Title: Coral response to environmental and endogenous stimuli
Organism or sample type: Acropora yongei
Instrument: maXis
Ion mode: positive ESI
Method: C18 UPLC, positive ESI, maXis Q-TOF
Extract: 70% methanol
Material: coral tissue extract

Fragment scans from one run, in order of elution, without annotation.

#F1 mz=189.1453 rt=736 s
60.046(4.8%)
103.962(10.9%)
107.080(10.9%)
116.059(12.9%)
117.066(17.8%)
118.063(9.0%)
119.073(8.4%)
119.974(12.9%)
129.968(6.1%)
134.096(100.0%)
135.104(7.3%)
144.078(8.4%)
145.091(11.3%)
147.094(9.4%)
148.112(9.8%)
148.850(9.4%)
149.119(71.2%)
149.178(5.0%)
157.075(6.3%)
159.092(8.8%)
159.946(4.0%)
160.112(9.6%)
160.195(6.1%)
161.114(8.4%)
173.104(10.4%)
174.125(9.6%)

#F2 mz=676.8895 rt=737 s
200.953(51.1%)
226.950(100.0%)
258.165(17.3%)
265.954(16.6%)
265.978(21.2%)
268.933(17.9%)
270.973(16.0%)
287.179(18.6%)
289.102(16.0%)
294.936(15.0%)
311.933(16.6%)
322.149(18.2%)
336.928(71.3%)
337.927(17.3%)
352.893(15.6%)
354.900(17.3%)
362.942(15.3%)
366.145(13.7%)
367.296(13.7%)
404.913(52.1%)
420.896(20.2%)
430.905(37.8%)
447.917(14.7%)
472.902(51.8%)
474.966(18.9%)
511.917(13.4%)
515.860(14.7%)
540.883(22.2%)

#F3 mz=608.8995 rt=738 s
89.005(9.3%)
135.004(15.2%)
158.961(10.2%)
174.949(7.9%)
200.951(100.0%)
236.883(10.7%)
247.092(7.9%)
262.910(8.4%)
265.962(17.4%)
268.948(12.8%)
270.978(17.4%)
330.138(9.7%)
336.923(16.7%)
337.933(8.1%)
359.179(8.3%)
378.924(7.8%)
393.196(8.6%)
404.909(8.6%)
409.180(8.6%)
430.910(10.5%)
458.074(8.4%)
460.787(8.6%)
463.907(10.2%)
491.176(9.8%)
514.903(8.8%)
538.302(10.5%)
548.406(9.1%)
556.245(11.4%)

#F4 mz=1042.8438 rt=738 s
158.966(13.6%)
163.110(14.1%)
226.950(100.0%)
270.973(11.1%)
313.031(12.2%)
362.926(12.0%)
430.916(41.3%)
432.926(22.6%)
453.087(15.8%)
469.211(14.1%)
498.906(74.5%)
566.789(11.4%)
566.891(19.0%)
567.875(13.3%)
583.878(16.6%)
602.197(11.4%)
629.472(12.2%)
631.806(12.0%)
634.873(45.9%)
655.969(15.8%)
702.859(37.0%)
703.888(19.0%)
770.849(25.3%)
862.302(12.0%)
899.972(11.1%)
906.791(11.7%)
987.848(12.5%)
1032.762(14.4%)

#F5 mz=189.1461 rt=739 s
91.053(11.8%)
119.074(13.6%)
119.089(9.4%)
134.096(100.0%)
134.126(11.0%)
135.099(16.5%)
145.087(11.0%)
147.103(10.8%)
148.118(10.0%)
149.121(57.4%)
150.130(8.3%)
158.101(10.2%)
159.093(9.8%)
160.107(20.6%)
162.081(9.4%)
173.104(9.6%)
174.111(21.2%)
174.129(12.0%)
175.132(11.2%)
176.144(9.2%)
189.144(12.4%)

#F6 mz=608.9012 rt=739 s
135.001(23.7%)
140.962(11.4%)
158.964(9.9%)
197.192(8.3%)
197.973(10.4%)
200.954(100.0%)
202.960(8.0%)
203.071(11.0%)
216.929(9.9%)
226.955(43.8%)
265.965(13.6%)
268.954(10.8%)
270.982(8.5%)
273.106(7.6%)
275.152(8.5%)
293.141(10.2%)
295.151(7.6%)
307.313(9.5%)
336.930(9.9%)
361.289(7.6%)
371.149(8.5%)
404.930(8.9%)
407.192(10.2%)
417.237(9.1%)
441.929(10.2%)
449.910(8.9%)
541.459(8.5%)
605.893(10.4%)

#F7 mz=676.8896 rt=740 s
158.967(11.8%)
200.951(38.5%)
226.954(52.7%)
229.150(27.2%)
265.963(13.0%)
268.944(14.5%)
270.979(12.4%)
336.928(100.0%)
337.927(17.2%)
352.906(14.8%)
362.932(18.3%)
404.919(58.3%)
405.910(12.4%)
406.911(19.8%)
408.084(14.8%)
432.918(13.3%)
449.872(15.4%)
449.918(17.2%)
472.898(42.3%)
473.908(12.7%)
474.963(17.2%)
499.088(13.3%)
515.913(16.6%)
542.024(11.8%)
566.887(12.7%)
575.874(13.0%)
582.872(13.0%)
673.273(14.5%)

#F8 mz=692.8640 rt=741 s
158.966(26.0%)
200.951(24.4%)
209.952(12.6%)
216.839(14.3%)
216.923(40.6%)
217.942(30.8%)
218.921(13.4%)
226.951(100.0%)
243.944(19.0%)
268.968(11.2%)
270.979(20.2%)
284.914(11.8%)
286.898(11.8%)
287.080(12.6%)
294.935(11.5%)
305.985(12.0%)
309.000(12.9%)
315.934(11.8%)
336.935(19.0%)
337.105(16.0%)
352.898(37.8%)
353.912(14.6%)
354.900(11.8%)
379.938(15.4%)
421.877(14.8%)
421.914(12.3%)
508.159(11.5%)
689.564(13.4%)

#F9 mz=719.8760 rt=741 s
57.012(22.5%)
167.142(14.0%)
200.951(30.5%)
216.941(19.7%)
226.953(100.0%)
243.946(56.8%)
244.927(14.0%)
265.964(16.5%)
267.111(14.9%)
294.942(33.0%)
308.881(13.6%)
310.934(28.2%)
311.932(13.3%)
336.941(16.2%)
351.133(21.6%)
362.935(46.7%)
364.922(15.6%)
377.943(13.3%)
378.913(24.4%)
385.303(14.0%)
432.914(14.9%)
447.912(19.7%)
448.952(15.2%)
530.879(16.2%)
533.928(14.3%)
540.892(16.5%)
649.581(14.9%)
717.587(14.3%)

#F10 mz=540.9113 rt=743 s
129.992(13.0%)
135.006(19.0%)
158.964(13.6%)
161.013(13.0%)
163.106(16.3%)
197.975(16.0%)
200.954(100.0%)
201.200(4.6%)
201.954(4.9%)
202.951(10.3%)
226.952(15.5%)
244.982(15.8%)
265.969(13.9%)
273.065(14.7%)
329.088(8.4%)
336.925(8.7%)
338.951(4.9%)
351.244(15.5%)
521.264(12.8%)
538.327(12.0%)

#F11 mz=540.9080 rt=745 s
133.990(10.2%)
135.005(20.1%)
137.001(9.1%)
200.796(6.8%)
200.953(100.0%)
201.169(4.6%)
201.960(10.6%)
218.970(11.8%)
226.952(19.9%)
268.963(5.0%)
269.963(10.8%)
270.978(5.4%)
294.945(9.5%)
298.909(11.8%)
310.929(4.8%)
334.958(13.1%)
336.921(8.7%)
369.218(9.8%)
427.176(7.1%)
447.901(6.6%)
539.269(13.7%)

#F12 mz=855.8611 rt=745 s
158.966(32.1%)
226.951(100.0%)
243.943(17.2%)
265.963(19.0%)
266.963(16.3%)
270.971(14.8%)
291.106(19.0%)
310.940(16.6%)
329.225(14.5%)
362.923(57.3%)
378.923(17.8%)
379.911(18.1%)
387.202(14.8%)
404.924(16.3%)
437.184(16.9%)
446.901(15.4%)
447.911(41.2%)
448.887(14.5%)
498.895(16.6%)
511.919(14.8%)
515.882(20.2%)
566.878(15.1%)
583.751(15.1%)
583.894(18.4%)
624.848(14.5%)
640.516(14.8%)
668.857(15.1%)
780.270(15.7%)

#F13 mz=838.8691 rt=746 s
90.980(9.9%)
120.985(9.6%)
135.005(8.3%)
158.961(22.3%)
216.919(7.8%)
226.950(69.4%)
243.939(13.1%)
294.940(50.8%)
295.950(7.3%)
336.935(8.1%)
358.878(8.1%)
362.925(55.2%)
369.886(8.0%)
430.912(100.0%)
430.996(8.0%)
432.220(7.5%)
434.264(9.2%)
454.355(7.6%)
482.954(7.8%)
496.120(7.5%)
498.401(8.1%)
498.901(37.0%)
514.898(8.9%)
566.886(11.2%)
641.810(7.8%)
663.129(7.5%)
702.859(12.1%)
766.834(9.0%)

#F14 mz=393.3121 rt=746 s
121.086(46.5%)
123.085(61.9%)
123.932(45.1%)
135.001(88.7%)
150.127(80.3%)
198.084(70.4%)
203.064(47.9%)
217.086(28.2%)
224.014(56.3%)
236.145(100.0%)
239.124(83.1%)
255.159(77.4%)
264.128(47.9%)
266.167(64.8%)
299.077(60.5%)
323.261(70.4%)
335.195(95.7%)
337.121(57.7%)
380.200(47.9%)
391.202(60.5%)
391.241(31.0%)

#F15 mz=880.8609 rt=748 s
200.955(12.3%)
217.105(14.0%)
217.131(13.5%)
226.952(100.0%)
228.957(13.7%)
266.973(13.0%)
268.957(12.3%)
310.916(15.2%)
311.934(10.9%)
352.902(10.9%)
362.926(12.6%)
383.920(11.4%)
404.918(10.7%)
413.278(12.8%)
430.904(25.6%)
469.933(12.8%)
473.906(13.0%)
498.912(13.7%)
540.893(20.8%)
607.976(12.3%)
608.898(11.8%)
650.879(10.7%)
676.872(12.8%)
741.872(14.5%)
744.850(14.7%)
802.807(10.9%)
809.854(11.6%)
878.623(12.1%)

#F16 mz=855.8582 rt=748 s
158.964(37.5%)
180.925(11.7%)
200.953(13.1%)
226.951(100.0%)
227.954(11.7%)
239.066(11.2%)
273.102(11.9%)
311.931(19.8%)
362.929(34.0%)
378.921(24.1%)
379.921(20.8%)
420.876(23.1%)
446.901(11.9%)
447.907(27.5%)
462.889(12.4%)
463.292(12.2%)
469.916(11.9%)
498.909(17.6%)
515.768(15.6%)
582.871(19.4%)
585.897(11.7%)
604.840(15.6%)
624.855(13.6%)
624.894(12.7%)
637.886(11.4%)
650.884(11.7%)
677.974(16.6%)
787.169(12.2%)

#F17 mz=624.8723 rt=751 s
150.937(14.1%)
158.966(17.2%)
159.035(15.1%)
200.954(77.1%)
215.055(14.7%)
216.924(37.9%)
220.929(19.1%)
226.952(100.0%)
227.957(16.3%)
230.937(14.4%)
238.111(14.1%)
243.948(16.0%)
268.965(15.4%)
285.115(15.4%)
287.094(22.6%)
294.110(16.9%)
294.172(16.6%)
294.940(28.2%)
336.952(20.7%)
345.155(16.3%)
352.905(16.0%)
353.917(17.2%)
357.152(17.2%)
362.931(15.7%)
367.902(21.3%)
410.045(15.4%)
420.904(15.1%)
503.009(15.1%)

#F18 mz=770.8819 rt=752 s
90.979(4.7%)
158.964(4.3%)
226.952(100.0%)
227.955(4.4%)
228.951(8.7%)
234.949(6.0%)
242.929(4.2%)
256.963(4.3%)
267.130(3.6%)
294.938(9.1%)
296.947(4.6%)
354.908(4.1%)
362.930(26.8%)
363.928(7.2%)
364.941(4.7%)
430.914(22.5%)
463.901(4.0%)
474.909(3.9%)
492.499(4.1%)
495.857(4.8%)
496.433(4.6%)
498.906(8.1%)
500.102(4.2%)
502.897(3.8%)
537.904(4.3%)
573.874(4.1%)
695.871(3.8%)
768.567(6.2%)

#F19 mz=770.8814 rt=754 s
90.974(6.0%)
158.960(17.3%)
174.938(6.1%)
200.953(5.6%)
226.951(100.0%)
227.955(21.9%)
236.990(6.3%)
242.927(5.3%)
243.936(8.2%)
294.938(21.2%)
336.924(7.5%)
353.252(5.9%)
362.928(60.7%)
405.921(5.8%)
413.260(5.8%)
420.890(7.0%)
430.910(34.3%)
433.918(5.0%)
453.875(6.2%)
489.330(6.0%)
514.334(5.5%)
567.884(5.2%)
572.889(6.3%)
593.293(5.1%)
666.824(7.1%)
706.480(5.3%)
750.783(5.4%)
768.610(13.0%)

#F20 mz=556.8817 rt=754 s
123.039(16.6%)
132.989(10.1%)
158.965(50.0%)
181.077(16.9%)
187.967(13.2%)
200.942(14.9%)
200.953(11.8%)
216.922(59.5%)
218.926(16.9%)
226.949(100.0%)
240.915(9.8%)
243.936(11.2%)
259.091(8.1%)
263.188(17.9%)
266.966(12.2%)
276.926(14.2%)
290.108(10.5%)
294.938(21.3%)
305.214(7.8%)
315.186(10.1%)
337.922(12.8%)
357.146(16.6%)
383.159(20.9%)
422.139(12.2%)
489.308(13.5%)
553.460(12.2%)
554.448(11.2%)
554.547(7.8%)

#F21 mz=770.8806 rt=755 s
90.994(7.9%)
107.967(5.5%)
123.038(6.4%)
136.012(6.2%)
158.960(15.5%)
216.919(7.8%)
226.950(100.0%)
228.964(5.3%)
270.979(7.0%)
277.050(5.2%)
294.936(37.8%)
336.925(10.7%)
362.856(5.5%)
362.924(71.8%)
362.996(8.0%)
363.933(8.0%)
364.944(5.9%)
368.870(6.1%)
374.225(6.1%)
389.010(6.1%)
430.908(28.9%)
431.906(6.1%)
432.908(6.8%)
452.199(5.7%)
498.899(18.0%)
530.876(6.5%)
540.869(5.8%)
634.891(6.1%)

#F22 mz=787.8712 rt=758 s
200.953(14.1%)
204.044(15.6%)
226.952(100.0%)
227.956(30.6%)
228.950(15.3%)
235.095(14.4%)
242.923(21.6%)
243.942(30.0%)
277.221(15.9%)
294.933(32.4%)
310.921(28.8%)
315.169(16.8%)
336.930(15.9%)
352.890(18.0%)
362.930(39.6%)
363.921(15.6%)
379.919(20.1%)
404.919(36.6%)
422.904(15.9%)
447.907(15.0%)
448.890(13.5%)
463.873(13.8%)
492.850(14.7%)
498.904(14.4%)
540.895(21.6%)
541.795(15.3%)
624.823(15.3%)
666.820(16.2%)

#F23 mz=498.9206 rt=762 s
90.977(6.3%)
158.964(100.0%)
159.002(4.8%)
159.970(10.8%)
160.968(6.6%)
162.056(3.4%)
182.898(4.7%)
193.080(4.5%)
226.951(66.7%)
228.957(4.5%)
230.921(3.5%)
231.054(3.3%)
237.107(5.0%)
240.052(5.4%)
240.120(5.1%)
249.156(5.0%)
252.867(4.3%)
263.131(4.9%)
268.299(3.8%)
275.204(7.0%)
292.221(4.0%)
294.939(10.3%)
329.171(6.6%)
367.202(4.5%)
415.137(3.5%)
421.144(4.4%)
496.539(5.5%)
496.756(4.5%)

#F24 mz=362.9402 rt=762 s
90.976(64.4%)
105.072(29.2%)
122.984(24.2%)
123.044(21.0%)
149.125(21.9%)
150.106(22.8%)
150.125(20.6%)
158.965(100.0%)
161.013(11.4%)
226.953(47.5%)
230.064(78.6%)
231.066(19.2%)
232.065(28.8%)
240.052(65.8%)
242.058(19.6%)
258.087(25.1%)
318.187(20.1%)
358.329(14.2%)

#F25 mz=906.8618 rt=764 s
158.960(11.4%)
171.098(10.7%)
226.949(50.5%)
227.963(17.3%)
232.900(11.2%)
265.959(16.0%)
294.939(46.7%)
295.113(15.0%)
336.936(10.9%)
352.901(13.2%)
354.904(19.8%)
362.925(69.0%)
430.913(100.0%)
431.903(19.5%)
498.898(57.4%)
500.913(12.7%)
531.060(10.7%)
549.890(13.2%)
566.889(38.8%)
634.881(19.8%)
635.896(10.9%)
636.875(13.2%)
681.786(14.5%)
706.852(13.5%)
721.456(10.9%)
763.616(12.9%)
838.199(10.4%)
903.596(10.7%)

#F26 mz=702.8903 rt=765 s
135.000(4.3%)
158.964(8.7%)
174.938(3.6%)
184.072(4.7%)
216.928(3.1%)
226.951(100.0%)
227.954(4.0%)
228.954(10.2%)
232.905(3.6%)
294.938(14.0%)
295.940(3.2%)
296.943(3.1%)
305.245(3.9%)
336.920(3.6%)
361.188(3.9%)
362.924(19.4%)
362.972(5.9%)
363.926(4.6%)
366.903(3.1%)
370.886(3.7%)
393.054(4.7%)
413.276(3.2%)
430.912(9.2%)
432.919(3.3%)
457.137(3.4%)
559.468(3.1%)
633.828(3.6%)
634.860(5.4%)

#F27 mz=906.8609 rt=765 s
158.959(16.3%)
174.935(15.6%)
176.939(11.8%)
226.952(76.0%)
265.965(15.1%)
294.936(27.9%)
362.924(60.6%)
363.930(16.3%)
364.969(12.5%)
430.912(100.0%)
431.928(15.4%)
432.898(11.8%)
453.146(15.9%)
473.917(11.1%)
498.897(64.0%)
502.719(11.3%)
558.852(12.0%)
566.888(57.5%)
569.868(11.3%)
634.868(19.2%)
702.854(11.1%)
710.828(12.0%)
761.857(14.7%)
770.823(12.3%)
828.796(12.7%)
860.029(12.5%)
904.772(13.7%)
905.101(12.3%)

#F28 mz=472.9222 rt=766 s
129.986(11.0%)
158.960(31.5%)
200.952(100.0%)
201.117(9.2%)
202.950(17.8%)
226.951(13.4%)
255.022(8.9%)
265.144(14.0%)
267.050(12.3%)
267.118(15.8%)
347.163(14.7%)
367.963(5.5%)
371.162(17.5%)
387.173(18.5%)
470.319(17.1%)
471.230(8.6%)
471.328(16.4%)
471.338(11.6%)

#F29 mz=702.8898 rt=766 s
139.037(4.3%)
158.963(17.1%)
207.147(3.2%)
216.927(3.6%)
218.910(2.9%)
226.950(100.0%)
227.952(10.8%)
229.950(4.3%)
243.942(3.2%)
265.955(2.8%)
288.878(3.2%)
294.941(24.7%)
345.100(3.2%)
348.075(4.4%)
352.896(5.9%)
362.926(25.9%)
372.162(3.5%)
378.927(4.3%)
430.905(5.5%)
490.872(4.7%)
498.907(2.9%)
507.138(3.1%)
557.445(3.5%)
566.868(3.5%)
692.818(3.0%)
699.302(3.0%)
700.576(3.3%)
700.613(3.2%)

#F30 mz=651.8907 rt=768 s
150.132(17.0%)
210.082(14.2%)
222.153(14.9%)
226.952(100.0%)
227.959(13.9%)
242.926(19.2%)
243.942(13.0%)
244.925(15.2%)
293.196(15.8%)
294.954(12.7%)
309.876(13.9%)
310.926(15.8%)
311.932(23.2%)
336.923(18.9%)
353.240(14.9%)
362.925(13.9%)
375.938(13.3%)
379.914(13.0%)
380.195(14.6%)
395.895(13.3%)
404.909(14.6%)
430.909(17.3%)
456.838(13.9%)
467.939(13.0%)
516.942(15.2%)
540.880(22.0%)
587.156(13.0%)
648.551(13.9%)

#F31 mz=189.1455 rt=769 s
93.909(11.9%)
118.971(12.1%)
128.962(12.6%)
133.086(12.3%)
134.095(100.0%)
135.096(32.9%)
144.057(12.8%)
145.086(10.0%)
146.095(10.7%)
149.119(50.9%)
150.122(16.7%)
159.107(11.6%)
160.118(14.2%)
173.108(8.2%)
174.117(14.2%)
186.127(7.8%)

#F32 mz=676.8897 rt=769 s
90.978(11.1%)
158.967(15.5%)
177.106(7.8%)
193.002(7.7%)
199.978(7.8%)
200.951(100.0%)
216.928(8.2%)
218.921(8.3%)
226.952(42.3%)
243.942(10.1%)
252.166(7.8%)
265.963(8.0%)
268.938(9.0%)
294.950(8.7%)
321.209(8.2%)
336.925(40.9%)
341.008(8.5%)
349.197(7.7%)
378.927(7.8%)
404.908(24.4%)
406.827(8.7%)
437.190(8.0%)
457.315(8.0%)
462.895(12.3%)
471.152(10.4%)
514.879(7.7%)
584.921(9.2%)
612.579(8.7%)

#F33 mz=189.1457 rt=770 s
100.962(8.7%)
106.065(12.2%)
121.086(6.1%)
134.097(100.0%)
134.149(15.1%)
135.103(42.6%)
138.087(9.3%)
145.092(15.9%)
146.089(12.7%)
146.096(17.5%)
148.111(16.1%)
149.118(68.3%)
149.142(27.8%)
150.120(13.2%)
151.083(10.8%)
159.088(13.0%)
173.111(24.9%)
174.113(12.2%)
175.136(12.7%)

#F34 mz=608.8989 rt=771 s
129.989(21.1%)
135.008(8.3%)
140.952(6.5%)
158.963(16.1%)
175.959(7.3%)
197.980(12.7%)
200.952(100.0%)
226.953(31.7%)
230.930(9.6%)
243.931(7.7%)
250.152(10.9%)
265.957(10.4%)
268.936(7.3%)
269.947(8.3%)
330.877(7.1%)
335.214(8.1%)
336.918(10.6%)
337.228(8.4%)
337.923(10.7%)
339.029(8.1%)
362.918(9.2%)
368.901(7.9%)
378.918(16.7%)
393.118(7.3%)
421.225(6.9%)
549.279(8.6%)
605.402(7.7%)
607.313(9.4%)

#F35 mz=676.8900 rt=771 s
158.962(14.2%)
195.096(14.8%)
200.949(38.8%)
226.950(41.2%)
227.949(14.2%)
265.961(31.2%)
268.939(23.3%)
294.945(28.8%)
336.925(62.7%)
339.131(17.9%)
359.916(17.3%)
362.932(23.3%)
404.916(100.0%)
406.949(28.8%)
430.205(20.9%)
430.916(16.4%)
431.913(16.7%)
447.906(14.8%)
470.939(14.2%)
472.909(41.2%)
520.846(15.1%)
537.492(15.5%)
540.883(37.6%)
578.779(14.6%)
608.884(17.3%)
632.934(15.1%)
634.868(14.8%)
674.402(15.1%)

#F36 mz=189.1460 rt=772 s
93.061(13.1%)
107.087(12.3%)
117.071(8.6%)
120.077(8.2%)
133.977(13.1%)
134.097(96.5%)
135.101(29.3%)
136.107(11.6%)
145.084(10.6%)
148.107(8.2%)
149.119(100.0%)
150.125(15.3%)
151.127(13.4%)
157.083(11.6%)
158.100(10.6%)
159.100(14.2%)
160.115(11.0%)
161.112(13.1%)
171.091(12.5%)
173.111(16.6%)
174.125(20.3%)
175.131(15.1%)

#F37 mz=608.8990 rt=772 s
150.121(9.6%)
158.967(13.0%)
200.953(100.0%)
201.956(10.8%)
226.949(17.5%)
243.938(10.8%)
265.968(10.6%)
266.956(8.7%)
266.977(11.6%)
268.942(8.3%)
269.964(13.0%)
270.982(28.2%)
271.987(11.0%)
300.892(8.3%)
325.000(10.0%)
336.926(57.3%)
337.932(8.7%)
362.927(11.8%)
378.911(10.6%)
393.285(9.4%)
404.916(21.1%)
430.908(19.9%)
447.882(8.7%)
472.905(12.6%)
473.911(10.6%)
491.245(9.1%)
498.901(8.5%)
509.330(11.0%)

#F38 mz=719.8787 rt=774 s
158.961(15.6%)
173.020(10.5%)
174.941(10.5%)
189.165(11.3%)
200.954(14.4%)
226.953(100.0%)
227.949(12.8%)
228.956(10.8%)
239.051(12.8%)
242.928(10.8%)
243.944(36.9%)
294.936(23.1%)
310.930(12.6%)
311.929(21.5%)
320.947(15.1%)
326.908(14.6%)
336.929(19.7%)
346.205(12.8%)
362.926(16.7%)
362.958(14.6%)
378.916(19.2%)
380.019(11.0%)
430.965(10.3%)
447.889(24.4%)
464.869(13.6%)
530.873(13.1%)
531.277(12.6%)
532.865(10.3%)

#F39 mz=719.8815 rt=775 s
85.962(15.1%)
107.964(11.1%)
158.966(12.8%)
159.972(16.3%)
200.951(14.3%)
216.923(11.3%)
226.952(100.0%)
242.910(10.6%)
242.932(12.3%)
243.942(32.4%)
244.986(12.6%)
251.133(11.8%)
265.169(12.6%)
294.947(16.1%)
310.919(11.3%)
311.927(13.8%)
359.211(15.6%)
362.932(16.6%)
363.938(13.8%)
364.922(14.3%)
378.913(19.6%)
471.990(12.6%)
472.920(11.1%)
513.759(13.3%)
532.857(13.1%)
541.889(11.8%)
695.986(11.1%)
717.300(11.6%)

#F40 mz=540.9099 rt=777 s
90.972(10.8%)
129.986(24.6%)
135.002(9.0%)
158.964(29.9%)
200.952(100.0%)
219.090(10.8%)
219.957(8.8%)
226.949(10.6%)
265.963(14.1%)
268.952(11.8%)
269.142(6.8%)
270.976(12.6%)
271.052(13.3%)
287.317(10.1%)
335.208(10.3%)
336.912(7.5%)
337.914(9.5%)
349.063(9.5%)
361.842(10.3%)
387.157(7.5%)
407.241(9.5%)
412.195(11.8%)
447.259(9.3%)
472.306(12.3%)
538.532(9.5%)
539.327(13.6%)

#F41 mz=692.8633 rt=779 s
195.061(10.5%)
200.953(49.3%)
216.923(40.0%)
218.916(10.9%)
226.952(100.0%)
227.959(9.6%)
228.955(10.0%)
233.172(10.3%)
243.939(9.1%)
265.958(9.1%)
284.904(11.2%)
294.938(8.9%)
327.892(10.0%)
351.074(9.6%)
352.901(37.5%)
354.885(12.1%)
362.923(11.6%)
380.948(9.1%)
404.919(10.0%)
405.925(8.7%)
412.196(17.0%)
430.917(8.7%)
473.825(8.7%)
490.871(13.8%)
582.877(13.8%)
616.817(10.3%)
617.816(10.0%)
627.574(10.5%)

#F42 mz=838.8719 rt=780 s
134.998(7.2%)
158.961(17.9%)
226.950(96.5%)
227.958(8.5%)
284.914(8.2%)
294.936(21.9%)
353.117(9.5%)
354.883(8.5%)
362.924(65.7%)
363.002(9.4%)
371.158(8.4%)
394.890(7.5%)
430.913(100.0%)
432.931(6.5%)
479.997(8.4%)
498.896(69.5%)
499.913(7.1%)
557.864(7.6%)
566.898(7.1%)
566.949(8.2%)
591.829(6.5%)
600.873(7.5%)
626.847(7.6%)
629.875(6.3%)
650.845(6.5%)
702.869(6.8%)
734.830(7.9%)
771.833(7.4%)

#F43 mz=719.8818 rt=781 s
107.965(14.0%)
129.986(12.7%)
158.969(29.8%)
200.950(11.1%)
204.049(11.6%)
226.951(100.0%)
239.955(12.9%)
242.937(19.8%)
243.940(39.4%)
276.942(15.4%)
288.905(18.3%)
294.951(12.2%)
310.926(12.0%)
311.934(14.3%)
331.212(14.3%)
336.920(12.2%)
346.877(14.3%)
362.923(21.4%)
363.931(11.6%)
378.914(30.7%)
379.920(12.5%)
446.905(25.2%)
471.930(12.0%)
485.853(13.4%)
515.873(11.8%)
542.933(12.0%)
593.796(13.1%)
673.820(12.0%)

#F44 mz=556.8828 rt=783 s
147.998(12.4%)
148.937(13.4%)
158.964(42.2%)
195.139(21.1%)
200.949(20.8%)
216.923(100.0%)
218.921(23.9%)
226.952(64.3%)
226.981(21.4%)
227.951(27.6%)
230.923(18.0%)
265.965(13.0%)
286.913(15.8%)
287.115(17.7%)
294.941(30.1%)
299.914(18.0%)
336.923(12.7%)
346.877(17.1%)
352.328(13.4%)
354.221(12.7%)
357.137(14.0%)
374.998(14.0%)
375.210(16.8%)
406.900(13.7%)
408.061(14.6%)
524.848(15.2%)
535.751(15.5%)
541.330(15.5%)

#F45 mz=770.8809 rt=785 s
90.972(3.4%)
157.989(3.8%)
158.965(10.1%)
171.048(4.1%)
174.941(3.4%)
184.072(8.3%)
226.952(100.0%)
227.952(5.9%)
278.830(4.0%)
294.939(15.7%)
296.944(3.2%)
362.928(54.7%)
363.932(3.4%)
364.933(4.3%)
381.302(4.3%)
382.321(4.2%)
430.843(3.4%)
430.913(39.8%)
430.971(3.8%)
464.893(3.7%)
498.902(13.9%)
556.883(3.2%)
558.852(3.3%)
573.527(5.6%)
626.878(3.4%)
696.833(3.4%)
702.875(5.1%)
703.864(3.3%)

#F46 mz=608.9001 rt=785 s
135.003(6.5%)
158.966(8.6%)
200.952(64.2%)
201.951(7.1%)
226.952(28.9%)
242.930(6.4%)
268.934(15.1%)
270.976(10.7%)
294.941(6.4%)
336.926(100.0%)
336.975(7.6%)
338.921(6.5%)
354.956(5.8%)
356.875(6.8%)
362.919(7.6%)
404.916(24.0%)
405.915(11.9%)
430.911(6.5%)
447.891(5.8%)
455.887(6.4%)
472.903(6.2%)
473.912(5.8%)
475.300(5.8%)
516.883(5.9%)
517.801(6.3%)
582.866(9.2%)
606.394(7.2%)
606.437(5.8%)

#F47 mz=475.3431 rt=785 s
123.039(14.3%)
134.996(26.5%)
135.012(26.1%)
200.954(100.0%)
208.106(23.5%)
216.937(16.1%)
226.954(16.5%)
231.047(19.6%)
269.113(17.8%)
270.980(13.9%)
281.168(15.6%)
310.925(12.2%)
320.878(16.1%)
363.241(19.1%)
447.866(18.3%)
467.458(10.0%)
468.720(17.0%)
469.858(9.1%)
472.813(24.3%)
473.334(16.5%)

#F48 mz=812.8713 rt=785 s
150.123(15.2%)
150.142(16.3%)
158.960(29.2%)
200.948(14.6%)
216.919(13.1%)
226.953(100.0%)
243.939(14.3%)
270.980(13.1%)
336.930(33.5%)
352.901(23.9%)
362.923(26.5%)
405.929(20.4%)
420.909(17.2%)
430.913(25.7%)
431.922(12.5%)
466.809(18.7%)
469.931(16.3%)
472.901(61.5%)
498.889(30.3%)
500.909(12.5%)
540.893(53.1%)
541.893(24.2%)
544.238(14.3%)
562.826(14.9%)
582.892(17.2%)
608.878(34.1%)
677.831(14.6%)
744.850(13.1%)

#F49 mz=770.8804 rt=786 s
158.962(8.7%)
159.969(3.7%)
160.965(3.4%)
184.074(8.6%)
226.952(38.3%)
227.953(5.4%)
255.967(3.6%)
294.940(8.2%)
296.944(3.1%)
333.128(3.8%)
362.925(49.4%)
363.932(11.8%)
364.931(4.4%)
366.907(3.1%)
401.930(4.5%)
430.914(100.0%)
431.919(7.7%)
498.901(56.7%)
498.983(3.3%)
499.898(9.5%)
500.910(4.6%)
530.876(3.5%)
566.890(30.0%)
567.889(7.9%)
634.871(13.0%)
702.862(9.0%)
703.875(3.4%)
768.590(3.8%)

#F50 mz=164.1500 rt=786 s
93.057(4.9%)
105.055(4.0%)
105.069(5.0%)
106.064(11.7%)
107.074(5.4%)
108.079(9.2%)
109.077(5.5%)
114.039(6.0%)
117.062(8.2%)
118.065(6.2%)
119.072(4.6%)
120.081(12.3%)
121.087(16.2%)
122.102(6.8%)
131.071(6.0%)
133.842(4.5%)
134.066(2.5%)
134.096(91.0%)
135.104(100.0%)
135.827(2.0%)
136.106(18.6%)
136.176(4.3%)
137.108(4.3%)
146.095(5.4%)
147.104(5.2%)
148.112(14.7%)
149.120(32.7%)
150.116(5.4%)

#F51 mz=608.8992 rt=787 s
90.978(2.8%)
158.962(5.9%)
200.952(100.0%)
200.981(3.5%)
201.961(5.5%)
203.064(2.7%)
220.900(2.9%)
226.950(22.5%)
249.156(3.2%)
262.907(3.6%)
268.937(5.4%)
270.974(3.1%)
274.062(2.7%)
280.905(4.3%)
294.939(2.8%)
310.932(11.0%)
311.111(2.7%)
311.935(3.1%)
326.910(3.5%)
335.144(2.8%)
336.925(9.8%)
345.179(3.8%)
362.928(3.9%)
374.190(3.5%)
435.304(3.4%)
438.728(3.5%)
446.909(3.8%)
607.243(2.8%)
